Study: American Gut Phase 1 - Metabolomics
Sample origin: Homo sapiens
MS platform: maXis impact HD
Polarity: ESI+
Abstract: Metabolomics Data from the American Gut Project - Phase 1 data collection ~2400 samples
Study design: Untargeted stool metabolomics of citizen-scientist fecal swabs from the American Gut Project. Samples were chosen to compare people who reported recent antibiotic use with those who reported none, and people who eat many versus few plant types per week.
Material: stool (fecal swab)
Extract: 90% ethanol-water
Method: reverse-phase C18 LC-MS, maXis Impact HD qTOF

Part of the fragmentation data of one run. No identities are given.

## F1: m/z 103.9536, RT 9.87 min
80.942	100

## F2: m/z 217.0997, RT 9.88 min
80.948	100
82.945	35
90.977	50
157.021	35
188.144	18
199.101	17
203.016	19
215.086	29
215.131	32

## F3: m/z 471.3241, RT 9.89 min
80.947	6
227.128	4
245.181	4
353.137	4
467.198	4
468.372	6
468.422	5
469.192	6
469.420	7
471.328	100

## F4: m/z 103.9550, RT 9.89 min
104.072	100

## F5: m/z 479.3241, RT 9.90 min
98.984	4
124.936	15
206.094	4
262.939	3
267.174	4
311.141	9
462.300	3
476.319	4
477.309	7
479.322	100

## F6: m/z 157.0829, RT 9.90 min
90.976	13
114.128	6
157.083	100

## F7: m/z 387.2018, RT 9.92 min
173.011	2
184.895	3
190.100	2
285.047	2
341.164	2
341.195	4
342.206	4
385.255	18
385.290	12
387.200	100

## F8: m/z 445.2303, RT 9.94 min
107.968	17
140.040	19
159.966	19
217.926	24
220.140	26
378.987	20
399.241	37
415.943	31
443.272	20
443.338	100

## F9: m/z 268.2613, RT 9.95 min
85.100	59
90.977	45
125.133	35
132.990	55
134.994	47
182.894	51
195.121	65
199.014	41
226.234	47
226.254	100

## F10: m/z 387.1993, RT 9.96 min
132.987	5
219.970	4
304.972	4
321.092	4
329.176	5
341.194	16
369.381	3
383.291	3
385.253	19
387.199	100

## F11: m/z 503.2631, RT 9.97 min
178.067	24
277.099	25
278.927	25
421.219	25
437.190	46
442.897	24
451.317	22
457.287	40
458.276	25
501.359	100

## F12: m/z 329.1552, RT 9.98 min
154.126	5
158.924	5
158.964	5
231.130	5
268.100	5
283.149	12
326.999	4
327.177	5
327.215	4
329.157	100
